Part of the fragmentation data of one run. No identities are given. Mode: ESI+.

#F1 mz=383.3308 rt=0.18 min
m/z (Th) | intensity
----- | -----
57.071 | 0.122
67.055 | 0.119
69.071 | 0.141
81.071 | 0.494
93.071 | 0.142
95.086 | 0.330
105.071 | 0.170
107.086 | 0.144
109.102 | 0.182
135.117 | 0.121
147.117 | 0.171
157.102 | 0.119
365.321 | 0.151
383.330 | 1.000

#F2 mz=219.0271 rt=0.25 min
m/z (Th) | intensity
----- | -----
82.946 | 1.000
84.082 | 0.134
90.977 | 0.245
159.051 | 0.174
177.062 | 0.097
219.027 | 0.076

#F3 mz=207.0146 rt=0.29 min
m/z (Th) | intensity
----- | -----
80.949 | 0.212
104.108 | 1.000
207.015 | 0.260

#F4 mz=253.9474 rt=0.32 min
m/z (Th) | intensity
----- | -----
69.954 | 0.073
84.081 | 0.077
112.896 | 0.066
125.016 | 0.256
137.046 | 0.216
142.078 | 0.141
151.031 | 0.338
152.024 | 0.110
164.931 | 0.123
177.047 | 0.205
185.960 | 1.000
195.058 | 0.201
205.042 | 0.120
215.965 | 0.219

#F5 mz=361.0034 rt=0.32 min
m/z (Th) | intensity
----- | -----
104.108 | 0.155
112.896 | 0.076
164.931 | 0.058
169.986 | 0.233
180.905 | 0.113
185.961 | 0.053
214.007 | 1.000
322.847 | 0.042
361.004 | 0.543

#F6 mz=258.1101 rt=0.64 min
m/z (Th) | intensity
----- | -----
60.082 | 0.071
86.097 | 0.175
104.108 | 1.000
125.000 | 0.216
184.074 | 0.118
258.111 | 0.325

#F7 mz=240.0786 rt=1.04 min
m/z (Th) | intensity
----- | -----
67.055 | 0.113
125.016 | 0.892
127.013 | 0.355
138.995 | 0.198
142.078 | 0.489
151.031 | 0.578
163.031 | 0.176
177.047 | 0.633
179.026 | 0.284
195.058 | 0.574
205.042 | 0.481
222.068 | 0.291
223.052 | 0.301
240.078 | 1.000

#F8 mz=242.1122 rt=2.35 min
m/z (Th) | intensity
----- | -----
100.076 | 0.045
115.013 | 0.061
127.013 | 1.000
128.016 | 0.062
128.071 | 0.127
143.008 | 0.413
165.028 | 0.090
193.060 | 0.263
211.070 | 0.461
242.113 | 0.900

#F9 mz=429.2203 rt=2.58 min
m/z (Th) | intensity
----- | -----
90.038 | 0.047
130.032 | 0.060
205.080 | 0.059
220.103 | 0.046
221.111 | 0.347
245.111 | 0.408
260.098 | 0.033
261.106 | 0.093
275.122 | 0.029
276.130 | 0.043
331.148 | 0.063
343.148 | 0.176
360.151 | 0.086
429.222 | 1.000

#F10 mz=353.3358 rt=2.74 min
m/z (Th) | intensity
----- | -----
85.029 | 1.000
285.206 | 0.045
353.337 | 0.490

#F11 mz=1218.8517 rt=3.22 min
m/z (Th) | intensity
----- | -----
86.097 | 0.222
125.000 | 0.173
184.074 | 1.000
734.570 | 0.278

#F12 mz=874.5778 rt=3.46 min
m/z (Th) | intensity
----- | -----
86.097 | 0.313
125.000 | 0.214
184.074 | 1.000

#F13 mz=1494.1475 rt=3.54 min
m/z (Th) | intensity
----- | -----
125.000 | 0.213
184.074 | 1.000
734.570 | 0.145
760.585 | 0.140
1494.150 | 0.192

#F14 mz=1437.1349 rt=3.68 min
m/z (Th) | intensity
----- | -----
125.000 | 0.196
184.074 | 1.000
703.575 | 0.083
734.570 | 0.108
1437.136 | 0.092

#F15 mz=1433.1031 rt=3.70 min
m/z (Th) | intensity
----- | -----
98.985 | 0.046
125.000 | 0.193
184.074 | 1.000
703.575 | 0.082
730.539 | 0.115
1433.107 | 0.077

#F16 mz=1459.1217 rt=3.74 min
m/z (Th) | intensity
----- | -----
125.000 | 0.185
184.074 | 1.000
703.575 | 0.083
756.554 | 0.118
1459.122 | 0.079

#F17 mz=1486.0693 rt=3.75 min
m/z (Th) | intensity
----- | -----
125.000 | 0.196
184.074 | 1.000
185.078 | 0.041
730.539 | 0.086
756.555 | 0.084

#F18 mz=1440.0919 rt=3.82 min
m/z (Th) | intensity
----- | -----
125.000 | 0.221
184.074 | 1.000
185.077 | 0.084
706.538 | 0.086
707.542 | 0.051
733.557 | 0.052
734.567 | 0.089
1440.096 | 0.191

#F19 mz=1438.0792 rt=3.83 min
m/z (Th) | intensity
----- | -----
125.000 | 0.219
184.074 | 1.000
706.538 | 0.132
732.554 | 0.138
1438.086 | 0.148

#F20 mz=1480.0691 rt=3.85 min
m/z (Th) | intensity
----- | -----
125.000 | 0.212
184.074 | 1.000
732.555 | 0.314

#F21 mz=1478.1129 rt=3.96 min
m/z (Th) | intensity
----- | -----
125.000 | 0.207
184.074 | 1.000
720.554 | 0.110
758.569 | 0.121
1478.120 | 0.181

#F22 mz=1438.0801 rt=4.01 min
m/z (Th) | intensity
----- | -----
125.000 | 0.185
184.074 | 1.000
706.538 | 0.141
732.554 | 0.137
1438.088 | 0.165

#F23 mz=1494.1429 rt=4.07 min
m/z (Th) | intensity
----- | -----
125.000 | 0.220
184.074 | 1.000
734.570 | 0.142
760.584 | 0.144
1494.147 | 0.199

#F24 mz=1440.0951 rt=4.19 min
m/z (Th) | intensity
----- | -----
125.000 | 0.223
184.074 | 1.000
706.538 | 0.139
734.570 | 0.147
1440.103 | 0.197

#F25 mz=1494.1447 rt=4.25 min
m/z (Th) | intensity
----- | -----
125.000 | 0.205
184.074 | 1.000
734.569 | 0.145
760.584 | 0.145
1494.148 | 0.197

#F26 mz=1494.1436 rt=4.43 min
m/z (Th) | intensity
----- | -----
125.000 | 0.237
184.074 | 1.000
734.569 | 0.136
760.584 | 0.137
1494.147 | 0.203

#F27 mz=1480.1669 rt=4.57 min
m/z (Th) | intensity
----- | -----
125.000 | 0.217
184.074 | 1.000
720.587 | 0.040
734.570 | 0.076
746.606 | 0.081
1480.160 | 0.188

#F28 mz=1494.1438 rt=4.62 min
m/z (Th) | intensity
----- | -----
125.000 | 0.223
184.074 | 1.000
734.570 | 0.132
760.584 | 0.140
1494.147 | 0.213

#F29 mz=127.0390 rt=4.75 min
m/z (Th) | intensity
----- | -----
55.019 | 0.124
59.061 | 0.062
71.050 | 0.059
81.045 | 0.065
81.071 | 0.097
84.082 | 0.077
85.077 | 0.070
97.077 | 0.094
127.039 | 1.000

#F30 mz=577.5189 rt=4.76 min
m/z (Th) | intensity
----- | -----
55.055 | 0.166
57.071 | 0.301
67.055 | 0.224
69.071 | 0.261
71.086 | 0.161
81.071 | 0.327
83.086 | 0.178
85.102 | 0.119
95.086 | 0.300
97.102 | 0.098
109.102 | 0.136
264.268 | 0.183
265.272 | 0.105
577.518 | 1.000

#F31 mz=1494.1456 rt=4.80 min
m/z (Th) | intensity
----- | -----
125.000 | 0.230
184.074 | 1.000
734.570 | 0.129
760.584 | 0.132
1494.148 | 0.226

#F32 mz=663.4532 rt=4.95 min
m/z (Th) | intensity
----- | -----
57.071 | 0.498
91.055 | 0.055
147.117 | 0.066
233.036 | 0.048
251.047 | 0.151
327.079 | 1.000
383.141 | 0.635
439.204 | 0.896
495.267 | 0.572
551.331 | 0.690
607.393 | 0.615
663.454 | 0.156

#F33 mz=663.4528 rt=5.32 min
m/z (Th) | intensity
----- | -----
57.071 | 0.470
91.055 | 0.103
147.118 | 0.064
233.037 | 0.071
251.047 | 0.162
327.078 | 1.000
383.141 | 0.711
439.204 | 0.772
495.268 | 0.527
551.331 | 0.554
607.392 | 0.517
663.456 | 0.140

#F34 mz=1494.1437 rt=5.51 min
m/z (Th) | intensity
----- | -----
125.000 | 0.215
184.074 | 1.000
734.570 | 0.147
760.585 | 0.140
1494.149 | 0.222

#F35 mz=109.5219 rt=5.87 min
m/z (Th) | intensity
----- | -----
78.000 | 0.140
87.005 | 1.000
96.010 | 0.107
98.014 | 0.054

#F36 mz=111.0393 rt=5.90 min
m/z (Th) | intensity
----- | -----
79.000 | 0.043
88.005 | 1.000
97.010 | 0.613
106.015 | 0.042

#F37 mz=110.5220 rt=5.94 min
m/z (Th) | intensity
----- | -----
77.999 | 0.115
87.005 | 0.833
88.005 | 1.000
96.010 | 0.100
97.010 | 0.456
99.014 | 0.046

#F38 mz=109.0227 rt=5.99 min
m/z (Th) | intensity
----- | -----
67.055 | 0.073
74.998 | 0.059
77.002 | 0.148
86.007 | 1.000
95.012 | 0.105
98.014 | 0.204
109.023 | 0.091

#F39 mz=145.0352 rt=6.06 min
m/z (Th) | intensity
----- | -----
62.930 | 0.378
99.045 | 0.110
103.956 | 0.123
121.967 | 1.000
122.020 | 0.247

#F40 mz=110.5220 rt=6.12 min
m/z (Th) | intensity
----- | -----
72.938 | 0.052
78.000 | 0.164
87.005 | 1.000
88.005 | 0.203
96.010 | 0.106
97.010 | 0.098

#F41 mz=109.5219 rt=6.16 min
m/z (Th) | intensity
----- | -----
78.000 | 0.139
87.005 | 1.000
96.010 | 0.098

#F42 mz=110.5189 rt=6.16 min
m/z (Th) | intensity
----- | -----
72.938 | 0.051
77.999 | 0.122
87.005 | 1.000
88.005 | 0.173
96.010 | 0.106
97.010 | 0.076

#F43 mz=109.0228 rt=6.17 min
m/z (Th) | intensity
----- | -----
77.002 | 0.160
86.007 | 1.000
95.012 | 0.096
98.014 | 0.051

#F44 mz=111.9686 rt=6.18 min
m/z (Th) | intensity
----- | -----
70.943 | 0.079
79.997 | 0.045
88.005 | 0.077
89.003 | 1.000
97.010 | 0.042
98.008 | 0.565

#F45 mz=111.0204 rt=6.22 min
m/z (Th) | intensity
----- | -----
56.966 | 0.056
78.000 | 0.054
87.005 | 0.267
88.005 | 1.000
97.010 | 0.540
99.014 | 0.088

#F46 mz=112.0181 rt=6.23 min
m/z (Th) | intensity
----- | -----
70.943 | 0.082
79.997 | 0.041
88.005 | 0.062
89.003 | 1.000
98.008 | 0.522

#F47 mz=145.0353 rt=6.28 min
m/z (Th) | intensity
----- | -----
62.930 | 0.347
97.008 | 0.045
99.045 | 0.113
103.956 | 0.137
121.967 | 1.000
122.020 | 0.585
140.030 | 0.043
145.036 | 0.047

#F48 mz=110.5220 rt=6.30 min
m/z (Th) | intensity
----- | -----
72.938 | 0.050
77.999 | 0.141
87.005 | 1.000
88.005 | 0.182
96.010 | 0.103
97.010 | 0.085

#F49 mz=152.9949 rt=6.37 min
m/z (Th) | intensity
----- | -----
70.943 | 0.785
79.055 | 0.048
83.050 | 0.122
88.953 | 0.192
111.969 | 1.000
129.979 | 0.249
152.995 | 0.065

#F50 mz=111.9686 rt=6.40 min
m/z (Th) | intensity
----- | -----
70.943 | 0.133
79.997 | 0.049
88.005 | 0.082
89.003 | 1.000
97.010 | 0.044
98.008 | 0.543

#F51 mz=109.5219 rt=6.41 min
m/z (Th) | intensity
----- | -----
77.999 | 0.133
87.005 | 1.000
96.010 | 0.107

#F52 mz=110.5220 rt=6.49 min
m/z (Th) | intensity
----- | -----
72.938 | 0.050
77.999 | 0.146
87.005 | 1.000
88.005 | 0.227
96.010 | 0.102
97.010 | 0.110

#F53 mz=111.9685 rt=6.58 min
m/z (Th) | intensity
----- | -----
70.943 | 0.234
88.005 | 0.074
88.953 | 0.070
89.003 | 1.000
97.010 | 0.042
98.008 | 0.545

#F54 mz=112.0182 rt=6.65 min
m/z (Th) | intensity
----- | -----
70.943 | 0.252
88.005 | 0.072
88.953 | 0.089
89.003 | 1.000
98.008 | 0.555

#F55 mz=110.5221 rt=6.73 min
m/z (Th) | intensity
----- | -----
77.999 | 0.133
87.005 | 1.000
88.005 | 0.382
96.010 | 0.096
97.010 | 0.175

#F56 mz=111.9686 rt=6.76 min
m/z (Th) | intensity
----- | -----
70.943 | 0.333
88.005 | 0.087
88.953 | 0.099
89.003 | 1.000
98.008 | 0.623
111.969 | 0.053

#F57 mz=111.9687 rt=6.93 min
m/z (Th) | intensity
----- | -----
70.943 | 0.387
88.005 | 0.083
88.953 | 0.187
89.003 | 1.000
97.010 | 0.044
98.008 | 0.595
111.969 | 0.059

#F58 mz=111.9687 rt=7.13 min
m/z (Th) | intensity
----- | -----
70.943 | 0.384
77.014 | 0.047
88.005 | 0.074
88.953 | 0.171
89.003 | 1.000
98.008 | 0.613
111.969 | 0.057

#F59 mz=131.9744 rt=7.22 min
m/z (Th) | intensity
----- | -----
69.071 | 0.046
80.994 | 0.052
86.097 | 1.000
90.904 | 0.504
97.008 | 0.068
99.004 | 0.409
108.914 | 0.043
122.020 | 0.742

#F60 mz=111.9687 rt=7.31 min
m/z (Th) | intensity
----- | -----
70.943 | 0.301
84.081 | 0.042
88.005 | 0.069
88.953 | 0.153
89.003 | 1.000
97.010 | 0.042
98.008 | 0.539
107.013 | 0.041
111.969 | 0.058

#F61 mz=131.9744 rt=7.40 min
m/z (Th) | intensity
----- | -----
78.998 | 0.052
86.097 | 1.000
90.904 | 0.408
97.009 | 0.049
99.004 | 0.365
122.020 | 0.664

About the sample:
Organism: Mus musculus
Acquired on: Q Exactive Plus
Material: lung tissue
Method: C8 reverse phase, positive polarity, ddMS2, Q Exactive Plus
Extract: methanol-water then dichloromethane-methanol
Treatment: influenza A virus infection
Health: influenza
Dataset: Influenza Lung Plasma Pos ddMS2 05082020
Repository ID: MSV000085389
